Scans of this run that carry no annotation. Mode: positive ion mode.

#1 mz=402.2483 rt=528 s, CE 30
ms2 = {
    53.452: 706,
    54.571: 748,
    69.358: 871,
    86.061: 847,
    88.112: 850,
    117.620: 812,
    136.559: 840,
    177.468: 937,
    214.699: 999,
    226.964: 867
}

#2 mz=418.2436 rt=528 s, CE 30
ms2 = {
    50.099: 884,
    54.817: 975,
    71.772: 870,
    82.954: 795,
    88.112: 999,
    188.479: 782,
    197.482: 888,
    251.606: 848
}

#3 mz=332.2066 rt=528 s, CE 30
ms2 = {
    79.447: 852,
    100.067: 838,
    173.666: 999,
    253.903: 828
}

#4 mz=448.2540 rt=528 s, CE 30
ms2 = {
    97.064: 999,
    110.044: 961,
    240.903: 999,
    352.803: 938
}

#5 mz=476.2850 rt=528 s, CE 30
ms2 = {
    61.415: 999,
    159.483: 777,
    182.036: 784,
    235.140: 762
}

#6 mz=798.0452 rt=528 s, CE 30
ms2 = {
    86.097: 129,
    100.877: 77,
    184.073: 999,
    185.077: 273,
    186.079: 244,
    187.081: 96,
    299.983: 88
}

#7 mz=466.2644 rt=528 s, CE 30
ms2 = {
    74.049: 946,
    163.187: 909,
    263.200: 906,
    323.396: 865,
    423.439: 999
}

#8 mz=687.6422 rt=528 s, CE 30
ms2 = {
    84.081: 697,
    123.117: 654,
    202.108: 999,
    543.253: 470
}

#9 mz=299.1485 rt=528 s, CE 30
ms2 = {
    77.110: 906,
    80.209: 849,
    104.591: 999,
    107.359: 947
}

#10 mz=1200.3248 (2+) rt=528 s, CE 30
ms2 = {
    184.073: 999,
    281.094: 68,
    416.204: 67,
    490.329: 108,
    524.312: 100,
    631.468: 198,
    632.476: 155,
    755.463: 86,
    756.474: 108,
    792.545: 129,
    814.534: 193,
    889.717: 88,
    1166.101: 74
}

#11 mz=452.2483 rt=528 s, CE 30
ms2 = {
    129.720: 775,
    133.085: 957,
    138.436: 828,
    156.222: 999,
    168.063: 909,
    175.314: 730,
    253.167: 827
}

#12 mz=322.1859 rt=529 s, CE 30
ms2 = {
    70.424: 999,
    90.647: 783
}

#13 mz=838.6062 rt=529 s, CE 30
ms2 = {
    99.033: 83,
    184.073: 999,
    272.815: 90,
    315.279: 80
}

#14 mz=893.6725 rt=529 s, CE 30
ms2 = {
    184.074: 999,
    580.749: 305,
    608.382: 290,
    732.628: 301
}

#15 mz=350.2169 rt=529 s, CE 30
ms2 = {
    96.107: 885,
    101.018: 962,
    142.040: 999,
    332.202: 926,
    337.991: 968
}

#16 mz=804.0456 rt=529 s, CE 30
ms2 = {
    86.096: 87,
    125.000: 29,
    146.982: 131,
    184.042: 22,
    184.073: 999,
    185.078: 24,
    524.312: 47,
    620.477: 74,
    631.472: 96,
    632.475: 48,
    744.475: 24,
    755.464: 39
}

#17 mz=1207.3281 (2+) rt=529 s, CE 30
ms2 = {
    184.073: 999,
    185.076: 78,
    435.644: 51,
    490.331: 142,
    524.314: 218,
    526.328: 72,
    609.490: 71,
    631.471: 114,
    632.477: 122,
    645.483: 67,
    646.489: 59,
    755.468: 72,
    792.550: 69,
    793.537: 63,
    811.532: 70,
    814.538: 87,
    815.533: 102,
    829.542: 54,
    860.104: 52,
    1207.310: 71,
    1450.340: 53,
    2406.669: 57
}

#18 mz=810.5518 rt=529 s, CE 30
ms2 = {
    86.096: 95,
    125.000: 46,
    146.982: 72,
    184.073: 999,
    185.076: 275,
    186.078: 210,
    187.081: 28,
    490.334: 21,
    524.311: 30,
    631.474: 42,
    645.484: 39
}

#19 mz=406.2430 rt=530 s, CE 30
ms2 = {
    54.070: 999,
    63.956: 846,
    69.633: 883
}

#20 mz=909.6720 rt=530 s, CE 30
ms2 = {
    184.073: 999,
    185.078: 40,
    300.015: 107,
    301.011: 104,
    524.315: 118,
    792.549: 66
}

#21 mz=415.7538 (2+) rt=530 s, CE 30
ms2 = {
    103.438: 316,
    119.086: 573,
    341.180: 999,
    490.329: 642,
    784.322: 380,
    828.365: 342
}

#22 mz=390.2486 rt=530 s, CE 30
ms2 = {
    57.248: 151,
    66.445: 141,
    103.760: 140,
    114.347: 148,
    149.023: 999,
    277.987: 131,
    298.452: 131,
    378.947: 165
}

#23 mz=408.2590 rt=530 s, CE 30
ms2 = {
    70.968: 889,
    80.073: 999,
    120.913: 960,
    233.754: 862
}

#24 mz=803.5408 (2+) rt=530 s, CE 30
ms2 = {
    184.073: 999,
    185.077: 47,
    260.281: 24,
    462.472: 26,
    490.329: 30,
    524.314: 91,
    619.478: 29,
    620.473: 120,
    631.470: 265,
    632.471: 96,
    698.147: 25,
    744.471: 43,
    755.463: 124,
    756.463: 50,
    792.547: 59,
    803.541: 51,
    814.536: 105,
    815.537: 52
}

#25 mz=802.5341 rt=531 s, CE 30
ms2 = {
    86.096: 320,
    146.982: 777,
    184.073: 999,
    236.936: 95,
    524.308: 110,
    619.469: 970,
    631.470: 237,
    743.465: 350,
    802.531: 225
}

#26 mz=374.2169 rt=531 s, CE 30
ms2 = {
    56.711: 933,
    62.110: 917,
    146.964: 950,
    330.127: 999
}

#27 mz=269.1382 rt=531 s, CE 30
ms2 = {
    62.079: 743,
    123.079: 999,
    260.403: 751
}

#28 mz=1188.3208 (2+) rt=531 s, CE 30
ms2 = {
    184.074: 999,
    530.521: 177,
    631.476: 215,
    632.474: 194,
    1349.553: 206
}

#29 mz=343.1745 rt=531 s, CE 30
ms2 = {
    59.183: 834,
    67.052: 853,
    67.289: 796,
    93.490: 937,
    112.026: 999,
    150.587: 855,
    157.562: 876
}

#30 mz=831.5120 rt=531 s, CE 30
ms2 = {
    125.000: 23,
    184.073: 999,
    185.076: 103
}

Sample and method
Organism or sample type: Caenorhabditis elegans
Instrument: Thermo Orbitrap ID-X Tribrid
Sample: time: day 1 adult; method: positive mode lipidomics, C18; medium: NGM plates with OP50, 51 mM NaCl; material: whole worms (day 1 adults); genotype: osm-8(dr170) ptr-23(dr180) double mutant; sample source: C.Elegans tissue
Title: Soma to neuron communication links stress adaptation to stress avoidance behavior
